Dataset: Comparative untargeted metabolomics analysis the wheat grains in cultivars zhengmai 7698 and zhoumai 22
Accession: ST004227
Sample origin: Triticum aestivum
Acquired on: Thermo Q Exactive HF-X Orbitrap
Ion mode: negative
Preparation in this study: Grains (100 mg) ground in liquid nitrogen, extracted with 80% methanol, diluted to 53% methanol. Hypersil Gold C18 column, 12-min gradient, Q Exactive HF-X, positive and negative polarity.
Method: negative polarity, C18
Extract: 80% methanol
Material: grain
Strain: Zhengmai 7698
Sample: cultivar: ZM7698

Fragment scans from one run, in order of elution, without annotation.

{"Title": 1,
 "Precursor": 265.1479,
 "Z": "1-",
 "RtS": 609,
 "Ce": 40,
 "data": [[55.0163, 2], [67.9135, 2], [96.9589, 72], [112.9848, 7], [156.0726, 2], [176.9963, 2], [178.9949, 4], [197.8444, 2], [204.9923, 3], [213.8894, 26], [216.9889, 8], [244.9879, 7], [265.1479, 100]]}

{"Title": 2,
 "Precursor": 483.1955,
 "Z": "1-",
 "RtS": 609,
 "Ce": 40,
 "data": [[65.0974, 6], [78.9585, 17], [112.9845, 40], [114.9605, 6], [152.9972, 23], [180.9737, 10], [205.0538, 5], [214.9936, 74], [220.8903, 5], [255.2052, 6], [255.2326, 100], [279.2331, 37], [300.9709, 9], [301.0102, 10], [347.2194, 38]]}

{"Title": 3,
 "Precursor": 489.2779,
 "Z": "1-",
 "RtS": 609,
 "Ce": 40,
 "data": [[120.9613, 3], [148.9565, 8], [158.9808, 2], [267.0827, 3], [283.0758, 2], [283.1107, 100], [284.9357, 5], [300.9669, 3], [301.0076, 7]]}

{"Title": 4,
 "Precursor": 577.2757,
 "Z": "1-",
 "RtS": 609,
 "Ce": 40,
 "data": [[78.9588, 16], [101.9026, 4], [118.8934, 4], [152.9949, 21], [174.9579, 14], [281.2488, 76], [297.2437, 43], [300.9883, 17], [304.9185, 14], [309.0436, 5], [509.2885, 100]]}

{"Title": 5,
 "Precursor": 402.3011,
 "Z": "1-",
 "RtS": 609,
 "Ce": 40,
 "data": [[61.9877, 9], [91.0547, 7], [129.9763, 14], [147.0444, 20], [164.0707, 44], [254.2536, 13], [271.8401, 4], [300.9872, 26], [402.3015, 100]]}

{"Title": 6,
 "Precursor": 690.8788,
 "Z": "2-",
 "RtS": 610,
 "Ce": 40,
 "data": [[129.2459, 4], [152.9952, 29], [255.2329, 100], [255.2610, 8], [300.9806, 32], [434.2698, 4], [540.9033, 5], [710.5143, 5], [710.6345, 10]]}

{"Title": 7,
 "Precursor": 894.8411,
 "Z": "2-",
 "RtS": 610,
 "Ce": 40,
 "data": [[263.6438, 14], [291.0846, 14], [300.9948, 100], [710.4026, 29]]}

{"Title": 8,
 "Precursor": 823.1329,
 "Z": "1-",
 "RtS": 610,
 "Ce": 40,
 "data": [[158.8057, 48], [214.9520, 52], [275.7507, 46], [300.9776, 100], [301.0128, 53], [341.2827, 55], [677.7441, 47]]}

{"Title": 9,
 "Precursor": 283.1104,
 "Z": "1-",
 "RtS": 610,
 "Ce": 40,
 "data": [[53.0257, 1], [54.9216, 1], [73.0348, 1], [108.1128, 1], [139.1313, 1], [159.0062, 1], [166.9933, 1], [179.0135, 1], [194.9889, 2], [195.0082, 1], [202.9944, 1], [214.9944, 1], [216.9901, 2], [242.9892, 2], [267.0796, 11], [268.0898, 2], [283.1107, 100]]}

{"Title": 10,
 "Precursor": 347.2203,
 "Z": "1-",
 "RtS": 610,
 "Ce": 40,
 "data": [[279.2014, 4], [279.2329, 100], [300.9817, 4], [347.2204, 60]]}

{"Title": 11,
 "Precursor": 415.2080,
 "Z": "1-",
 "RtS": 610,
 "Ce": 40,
 "data": [[57.0893, 9], [112.9858, 40], [166.9250, 10], [195.9607, 9], [279.2335, 100], [300.9990, 32], [347.2208, 77], [369.2849, 27], [395.0020, 11]]}

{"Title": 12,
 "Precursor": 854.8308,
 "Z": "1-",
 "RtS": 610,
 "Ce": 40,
 "data": [[69.0397, 10], [77.0218, 10], [117.9051, 11], [134.1142, 9], [216.2139, 100], [255.9744, 11], [282.0164, 11], [300.9698, 21], [301.0032, 16], [370.4517, 11]]}

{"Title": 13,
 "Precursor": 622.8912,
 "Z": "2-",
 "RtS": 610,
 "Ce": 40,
 "data": [[114.9521, 12], [127.0710, 12], [137.8575, 15], [152.9956, 71], [218.2186, 15], [300.9852, 100], [366.1305, 15], [374.2508, 15], [710.1985, 29], [763.2122, 17]]}

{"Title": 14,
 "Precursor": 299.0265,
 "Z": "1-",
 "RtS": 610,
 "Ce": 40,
 "data": [[79.9566, 13], [94.9246, 12], [150.9892, 27], [208.9793, 10], [216.0486, 9], [216.0868, 23], [216.1275, 9], [216.1635, 6], [231.0096, 8], [238.9948, 12], [250.9933, 7], [266.9631, 13], [269.8366, 7], [278.9854, 8], [282.9944, 51], [299.0260, 100]]}

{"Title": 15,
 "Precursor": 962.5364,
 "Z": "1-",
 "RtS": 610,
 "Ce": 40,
 "data": [[88.0403, 9], [119.9261, 10], [214.9737, 27], [214.9986, 100], [236.2970, 11], [300.9819, 18], [312.9840, 10]]}

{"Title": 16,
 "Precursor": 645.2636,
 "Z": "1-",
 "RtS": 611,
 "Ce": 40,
 "data": [[281.2534, 17], [300.9914, 100], [348.0505, 13], [444.7179, 12], [509.2929, 24], [642.4733, 13]]}

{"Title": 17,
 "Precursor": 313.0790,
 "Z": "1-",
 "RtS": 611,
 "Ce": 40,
 "data": [[52.9019, 6], [74.9900, 23], [75.0081, 28], [91.0209, 100], [123.8650, 8], [146.9604, 6], [174.9561, 8], [176.9624, 15], [178.9965, 7], [252.9927, 14], [255.2360, 19], [264.9909, 10], [267.2718, 9], [272.9983, 12], [300.9656, 15], [301.0072, 35]]}

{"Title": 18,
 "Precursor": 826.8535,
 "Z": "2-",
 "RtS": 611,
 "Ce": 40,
 "data": [[168.0424, 3], [221.6193, 3], [221.6415, 2], [277.2180, 4], [279.2330, 100], [281.2481, 9], [300.9963, 4], [766.5398, 89]]}

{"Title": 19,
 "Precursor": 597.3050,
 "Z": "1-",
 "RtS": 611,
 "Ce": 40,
 "data": [[78.9585, 24], [96.9688, 8], [99.9930, 5], [152.9947, 33], [160.1780, 6], [193.0695, 6], [241.0148, 19], [247.2704, 6], [272.1161, 6], [281.2481, 53], [300.9954, 45], [303.7217, 5], [465.4280, 6], [597.3062, 100]]}

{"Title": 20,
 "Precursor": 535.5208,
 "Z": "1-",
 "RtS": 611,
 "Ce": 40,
 "data": [[155.1571, 4], [167.1192, 4], [254.2515, 10], [297.2910, 66], [300.9850, 39], [392.8653, 5], [535.5203, 100]]}

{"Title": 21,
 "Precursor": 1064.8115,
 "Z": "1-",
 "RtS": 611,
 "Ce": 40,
 "data": [[77.5695, 10], [117.8202, 8], [300.9865, 100], [710.9662, 13], [711.0950, 27]]}

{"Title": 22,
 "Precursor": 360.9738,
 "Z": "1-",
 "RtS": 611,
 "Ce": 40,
 "data": [[89.0233, 100], [96.9595, 11], [112.9853, 15], [151.0026, 7], [157.0111, 92], [215.1889, 24], [215.2151, 74], [293.1823, 22], [300.9695, 13], [301.0038, 19], [320.9998, 9], [341.0147, 7]]}

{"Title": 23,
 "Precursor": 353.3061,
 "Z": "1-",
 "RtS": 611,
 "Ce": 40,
 "data": [[52.0346, 3], [96.9597, 15], [103.1028, 4], [111.8944, 4], [120.9623, 12], [148.9568, 27], [180.8912, 5], [216.9456, 16], [264.9930, 6], [292.9866, 4], [300.9829, 23], [312.9909, 6], [353.3058, 100]]}

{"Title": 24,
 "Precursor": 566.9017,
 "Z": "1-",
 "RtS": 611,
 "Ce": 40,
 "data": [[58.9762, 11], [69.9904, 9], [78.9583, 12], [91.0950, 9], [103.8507, 13], [105.1302, 10], [114.9885, 17], [130.9839, 20], [152.9958, 24], [158.9774, 63], [216.1377, 100], [226.9691, 37], [255.2354, 10], [281.2489, 92], [284.2718, 14], [294.9576, 11], [300.9707, 24], [330.3031, 11], [407.7080, 10], [506.3248, 90]]}

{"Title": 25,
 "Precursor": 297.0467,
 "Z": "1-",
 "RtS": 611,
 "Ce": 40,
 "data": [[50.9021, 8], [51.9927, 7], [92.9278, 27], [102.9566, 12], [132.9809, 22], [149.0091, 43], [150.0619, 9], [160.9774, 32], [205.2304, 9], [216.0831, 15], [216.1087, 16], [216.1241, 33], [216.1606, 11], [228.9914, 21], [236.9983, 10], [256.9867, 28], [264.9878, 23], [276.9944, 31], [281.0181, 11], [297.0477, 100]]}

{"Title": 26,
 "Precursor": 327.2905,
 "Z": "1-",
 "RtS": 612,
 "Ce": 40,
 "data": [[59.0127, 48], [102.9486, 5], [113.0167, 2], [146.9393, 8], [161.9232, 2], [190.9283, 4], [214.9909, 28], [247.0012, 3], [251.7280, 2], [264.2891, 2], [297.7014, 2], [300.9695, 3], [301.0053, 5], [306.9867, 3], [327.2910, 100]]}

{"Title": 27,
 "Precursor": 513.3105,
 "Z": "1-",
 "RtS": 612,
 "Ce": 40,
 "data": [[57.0189, 4], [96.9590, 38], [104.9527, 56], [112.9854, 21], [146.8184, 5], [158.8562, 5], [172.9408, 6], [240.9293, 28], [300.9725, 11], [301.0127, 9], [304.8324, 5], [308.9227, 14], [513.3107, 100]]}

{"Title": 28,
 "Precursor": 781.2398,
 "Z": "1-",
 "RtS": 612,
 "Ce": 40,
 "data": [[148.8423, 21], [239.1487, 21], [300.9897, 100], [342.0175, 21], [453.1962, 20], [754.8020, 23]]}

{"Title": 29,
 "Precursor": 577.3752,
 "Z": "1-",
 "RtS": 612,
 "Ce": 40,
 "data": [[78.9578, 13], [92.1235, 2], [133.0299, 5], [134.0365, 2], [146.9612, 3], [152.9948, 25], [160.0176, 4], [174.9574, 6], [175.0392, 11], [193.0525, 2], [227.0346, 4], [236.9497, 4], [281.2484, 80], [297.2437, 12], [300.9939, 8], [304.9149, 4], [327.2943, 3], [440.9032, 2], [485.3354, 3], [503.3444, 3], [509.2883, 100]]}

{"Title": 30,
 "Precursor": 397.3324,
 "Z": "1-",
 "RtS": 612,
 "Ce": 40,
 "data": [[90.9332, 9], [96.9593, 4], [118.9668, 4], [133.9615, 3], [146.9236, 9], [174.8529, 3], [192.9304, 14], [225.1974, 3], [300.9717, 4], [301.0052, 7], [333.3220, 7], [376.9935, 7], [397.3324, 100]]}
